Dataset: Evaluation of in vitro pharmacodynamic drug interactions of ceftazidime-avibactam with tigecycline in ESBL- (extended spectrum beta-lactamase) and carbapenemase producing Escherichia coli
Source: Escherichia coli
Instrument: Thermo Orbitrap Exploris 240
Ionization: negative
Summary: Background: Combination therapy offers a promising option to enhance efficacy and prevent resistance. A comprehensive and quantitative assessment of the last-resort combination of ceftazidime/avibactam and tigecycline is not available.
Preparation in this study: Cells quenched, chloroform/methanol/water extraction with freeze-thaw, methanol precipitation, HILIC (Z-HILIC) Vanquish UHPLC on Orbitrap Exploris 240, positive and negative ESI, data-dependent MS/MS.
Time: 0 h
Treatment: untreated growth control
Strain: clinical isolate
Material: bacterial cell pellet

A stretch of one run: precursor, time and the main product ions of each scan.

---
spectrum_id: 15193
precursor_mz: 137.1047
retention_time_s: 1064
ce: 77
mass: [76.9709, 94.9807, 137.1048]
abundance: [0.17, 0.23, 1.00]

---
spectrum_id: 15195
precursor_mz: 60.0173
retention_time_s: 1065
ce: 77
mass: [60.0173]
abundance: [1.00]

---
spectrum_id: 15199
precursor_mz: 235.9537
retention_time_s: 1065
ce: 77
mass: [57.5220, 59.0138, 204.1588]
abundance: [0.54, 1.00, 0.53]

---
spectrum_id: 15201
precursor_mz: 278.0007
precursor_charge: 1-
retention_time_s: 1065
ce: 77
mass: [61.9886, 86.9936, 88.0874, 151.6082]
abundance: [1.00, 0.64, 0.65, 0.62]

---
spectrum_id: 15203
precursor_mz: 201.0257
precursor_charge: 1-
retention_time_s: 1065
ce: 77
mass: [59.0139, 157.0360, 201.0268]
abundance: [1.00, 0.06, 0.07]

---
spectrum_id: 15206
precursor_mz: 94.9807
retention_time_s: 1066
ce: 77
mass: [76.9701, 94.9810]
abundance: [1.00, 0.36]

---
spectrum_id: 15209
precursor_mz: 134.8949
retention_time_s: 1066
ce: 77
mass: [56.9772, 99.9255, 134.8946]
abundance: [0.09, 0.09, 1.00]

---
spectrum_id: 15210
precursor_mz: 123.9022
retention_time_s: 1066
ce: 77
mass: [82.0303, 94.0302, 123.9023]
abundance: [0.10, 0.13, 1.00]

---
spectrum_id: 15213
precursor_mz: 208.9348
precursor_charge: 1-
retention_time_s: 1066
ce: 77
mass: [66.6736, 67.7107, 75.0821, 122.0560]
abundance: [0.98, 1.00, 0.97, 0.99]

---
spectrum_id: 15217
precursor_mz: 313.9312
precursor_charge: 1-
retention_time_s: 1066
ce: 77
mass: [51.2127, 61.9884, 291.5706]
abundance: [0.11, 1.00, 0.11]

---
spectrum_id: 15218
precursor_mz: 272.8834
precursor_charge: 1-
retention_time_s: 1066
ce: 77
mass: [99.9259, 116.9287, 157.5135, 236.8583, 240.5833]
abundance: [0.44, 1.00, 0.06, 0.07, 0.06]

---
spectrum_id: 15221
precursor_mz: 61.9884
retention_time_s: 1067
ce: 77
mass: [45.9935, 61.9885]
abundance: [0.07, 1.00]

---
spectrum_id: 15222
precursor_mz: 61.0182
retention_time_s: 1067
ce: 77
mass: [60.9930, 61.0182]
abundance: [0.01, 1.00]

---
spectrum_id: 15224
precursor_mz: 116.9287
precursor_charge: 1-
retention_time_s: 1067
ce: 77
mass: [47.0645, 73.0296, 99.9260, 116.9287]
abundance: [0.02, 0.08, 0.40, 1.00]

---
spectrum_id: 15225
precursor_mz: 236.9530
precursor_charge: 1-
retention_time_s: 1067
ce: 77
mass: [99.9264, 116.9288, 168.2011, 194.9826]
abundance: [0.27, 1.00, 0.05, 0.07]

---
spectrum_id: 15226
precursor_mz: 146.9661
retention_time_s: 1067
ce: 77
mass: [42.5902, 56.5473, 60.5812, 61.9885]
abundance: [0.04, 0.04, 0.05, 1.00]

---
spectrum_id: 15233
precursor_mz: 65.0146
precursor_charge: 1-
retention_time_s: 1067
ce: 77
mass: [48.5722, 65.0146]
abundance: [0.04, 1.00]

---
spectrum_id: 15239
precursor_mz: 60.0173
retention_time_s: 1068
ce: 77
mass: [60.0173]
abundance: [1.00]

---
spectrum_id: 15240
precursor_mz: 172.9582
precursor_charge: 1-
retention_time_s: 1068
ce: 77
mass: [76.9702, 136.9375, 154.9477, 172.9586]
abundance: [0.25, 0.05, 1.00, 0.05]

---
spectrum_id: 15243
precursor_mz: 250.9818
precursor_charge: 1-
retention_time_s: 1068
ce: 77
mass: [76.1867, 87.5015, 139.6155, 152.5652, 223.9727]
abundance: [0.83, 0.67, 1.00, 0.85, 0.80]

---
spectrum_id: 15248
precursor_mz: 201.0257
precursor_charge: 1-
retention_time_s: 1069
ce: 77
mass: [59.0139, 157.0365, 201.0261]
abundance: [1.00, 0.07, 0.07]

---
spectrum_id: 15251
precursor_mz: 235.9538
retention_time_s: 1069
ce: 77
mass: [59.0140, 74.0327, 84.1167, 97.8548, 167.8370]
abundance: [1.00, 0.65, 0.77, 0.78, 0.67]

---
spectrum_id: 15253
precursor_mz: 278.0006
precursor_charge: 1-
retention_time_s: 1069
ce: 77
mass: [61.9883, 160.0079, 222.8642, 273.9034]
abundance: [1.00, 0.72, 0.94, 0.84]

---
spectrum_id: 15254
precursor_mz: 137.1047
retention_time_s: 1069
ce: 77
mass: [46.9023, 76.9699, 94.9805, 137.1051]
abundance: [0.12, 0.22, 0.17, 1.00]

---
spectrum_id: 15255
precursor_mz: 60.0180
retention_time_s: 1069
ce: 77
mass: [60.0173]
abundance: [1.00]

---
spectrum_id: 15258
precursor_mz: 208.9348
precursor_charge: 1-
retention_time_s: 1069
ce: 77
mass: [59.7993, 109.0679, 110.9738, 113.2142]
abundance: [0.96, 1.00, 0.87, 0.93]

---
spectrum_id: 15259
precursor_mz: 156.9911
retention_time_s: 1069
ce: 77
mass: [59.0139, 76.0819, 112.9229, 150.1196]
abundance: [1.00, 0.09, 0.10, 0.09]

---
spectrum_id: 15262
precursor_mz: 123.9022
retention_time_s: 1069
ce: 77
mass: [74.2504, 77.3801, 100.7800, 123.9022]
abundance: [0.08, 0.08, 0.08, 1.00]

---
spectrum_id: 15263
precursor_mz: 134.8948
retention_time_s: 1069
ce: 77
mass: [42.8498, 45.5471, 99.9257, 103.7838, 134.8950]
abundance: [0.08, 0.06, 0.12, 0.07, 1.00]

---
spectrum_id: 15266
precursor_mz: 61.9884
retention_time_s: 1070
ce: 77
mass: [45.9935, 61.9885]
abundance: [0.07, 1.00]

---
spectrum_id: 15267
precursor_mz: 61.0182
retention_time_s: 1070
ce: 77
mass: [60.9933, 61.0182]
abundance: [0.01, 1.00]

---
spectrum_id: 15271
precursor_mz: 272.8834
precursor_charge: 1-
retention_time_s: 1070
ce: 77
mass: [59.0718, 99.9259, 116.9287, 125.9763, 147.1836, 227.2845, 248.7844, 272.8841]
abundance: [0.08, 0.49, 1.00, 0.07, 0.07, 0.07, 0.08, 0.10]

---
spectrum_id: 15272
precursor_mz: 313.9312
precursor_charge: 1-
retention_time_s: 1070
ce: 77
mass: [55.6214, 61.9885, 73.7455, 83.3473, 135.3833, 237.0031]
abundance: [0.08, 1.00, 0.09, 0.11, 0.10, 0.08]

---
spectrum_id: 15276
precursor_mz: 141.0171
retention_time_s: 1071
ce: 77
mass: [59.0139]
abundance: [1.00]

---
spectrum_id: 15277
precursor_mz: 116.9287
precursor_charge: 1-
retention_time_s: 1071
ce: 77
mass: [59.0138, 73.0297, 99.9261, 116.9287]
abundance: [0.03, 0.08, 0.37, 1.00]

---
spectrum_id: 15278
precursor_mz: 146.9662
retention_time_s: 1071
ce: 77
mass: [45.9937, 61.9885]
abundance: [0.05, 1.00]

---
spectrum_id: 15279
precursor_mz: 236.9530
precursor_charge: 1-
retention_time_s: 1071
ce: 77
mass: [99.9258, 116.9288, 181.9576, 194.9818, 211.0310]
abundance: [0.37, 1.00, 0.07, 0.11, 0.07]

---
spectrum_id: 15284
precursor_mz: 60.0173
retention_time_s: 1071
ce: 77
mass: [60.0173]
abundance: [1.00]

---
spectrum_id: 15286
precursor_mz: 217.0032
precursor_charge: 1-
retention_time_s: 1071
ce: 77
mass: [59.0139, 125.0564, 174.9928, 217.0038]
abundance: [1.00, 0.05, 0.28, 0.10]

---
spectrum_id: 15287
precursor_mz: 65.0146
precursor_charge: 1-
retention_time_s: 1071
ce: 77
mass: [48.0518, 65.0146]
abundance: [0.04, 1.00]

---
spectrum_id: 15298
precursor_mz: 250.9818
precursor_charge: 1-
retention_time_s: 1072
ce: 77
mass: [51.6529, 73.8178, 86.0224, 91.8654]
abundance: [0.95, 1.00, 0.93, 0.93]

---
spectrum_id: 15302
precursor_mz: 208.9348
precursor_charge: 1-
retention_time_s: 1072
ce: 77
mass: [82.7298, 88.9439]
abundance: [0.99, 1.00]

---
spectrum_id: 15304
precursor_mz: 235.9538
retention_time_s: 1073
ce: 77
mass: [61.9886, 129.2783, 165.3263, 218.6773]
abundance: [1.00, 0.90, 0.84, 0.94]

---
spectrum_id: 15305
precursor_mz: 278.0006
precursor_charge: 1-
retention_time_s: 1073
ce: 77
mass: [51.0129, 60.0607, 76.6267, 139.2386, 157.6148, 189.5382]
abundance: [1.00, 0.92, 0.73, 0.71, 0.87, 0.85]

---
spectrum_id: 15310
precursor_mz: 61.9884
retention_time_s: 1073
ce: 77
mass: [45.9935, 61.9885]
abundance: [0.06, 1.00]

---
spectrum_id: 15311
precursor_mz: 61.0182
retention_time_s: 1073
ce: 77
mass: [60.9933, 61.0182]
abundance: [0.01, 1.00]

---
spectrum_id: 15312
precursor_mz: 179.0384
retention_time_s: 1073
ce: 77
mass: [48.1336, 48.4926, 69.9993, 78.9595, 83.5679, 91.3629, 95.4300, 173.5557]
abundance: [1.00, 0.87, 0.93, 0.96, 0.94, 0.84, 0.85, 0.84]

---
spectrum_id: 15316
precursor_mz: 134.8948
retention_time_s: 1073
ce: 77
mass: [51.0280, 57.0178, 99.9263, 134.8949]
abundance: [0.06, 0.06, 0.16, 1.00]

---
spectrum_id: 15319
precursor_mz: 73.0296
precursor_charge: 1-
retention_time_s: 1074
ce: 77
mass: [61.2418, 73.0296]
abundance: [0.04, 1.00]

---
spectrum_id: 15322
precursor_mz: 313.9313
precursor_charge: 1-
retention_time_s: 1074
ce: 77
mass: [61.9885, 66.6805, 83.9608, 107.4884, 203.9938, 224.5094]
abundance: [1.00, 0.10, 0.09, 0.10, 0.10, 0.09]

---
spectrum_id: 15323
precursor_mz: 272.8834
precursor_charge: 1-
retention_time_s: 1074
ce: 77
mass: [87.1171, 99.9261, 116.9287, 254.8721, 272.8829]
abundance: [0.06, 0.35, 1.00, 0.06, 0.06]

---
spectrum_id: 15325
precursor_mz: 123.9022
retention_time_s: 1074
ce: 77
mass: [47.2270, 52.6002, 94.0302, 123.9024]
abundance: [0.10, 0.11, 0.13, 1.00]

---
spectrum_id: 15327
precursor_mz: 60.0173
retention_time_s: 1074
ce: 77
mass: [60.0173]
abundance: [1.00]

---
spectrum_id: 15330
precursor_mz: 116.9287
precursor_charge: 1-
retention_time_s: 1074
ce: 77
mass: [59.0140, 73.0297, 99.9260, 116.9288]
abundance: [0.02, 0.06, 0.36, 1.00]

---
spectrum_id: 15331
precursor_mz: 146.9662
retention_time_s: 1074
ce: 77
mass: [45.9936, 61.9885]
abundance: [0.05, 1.00]

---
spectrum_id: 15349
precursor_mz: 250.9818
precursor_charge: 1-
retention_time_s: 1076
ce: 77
mass: [50.2979, 78.0578, 94.9405, 110.7976, 125.4807]
abundance: [0.82, 0.76, 0.77, 1.00, 0.84]

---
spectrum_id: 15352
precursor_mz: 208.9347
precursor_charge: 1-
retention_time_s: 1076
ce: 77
mass: [52.8857, 55.4139, 56.0382, 59.5261, 63.6228, 93.4886, 180.5442]
abundance: [0.93, 0.88, 0.91, 0.95, 0.97, 1.00, 0.95]

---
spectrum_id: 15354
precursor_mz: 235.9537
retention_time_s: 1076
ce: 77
mass: [51.5585, 63.3357, 69.9275, 90.3393, 124.2729]
abundance: [0.85, 0.95, 1.00, 0.97, 0.97]

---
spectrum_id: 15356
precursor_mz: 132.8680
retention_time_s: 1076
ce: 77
mass: [53.9907, 71.0138, 72.9935, 115.0037, 132.8681]
abundance: [0.07, 0.49, 0.09, 0.77, 1.00]

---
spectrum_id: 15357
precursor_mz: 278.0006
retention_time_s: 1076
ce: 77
mass: [53.0581, 77.7638, 93.6419, 131.4072, 199.9599]
abundance: [0.80, 0.87, 0.96, 0.98, 1.00]
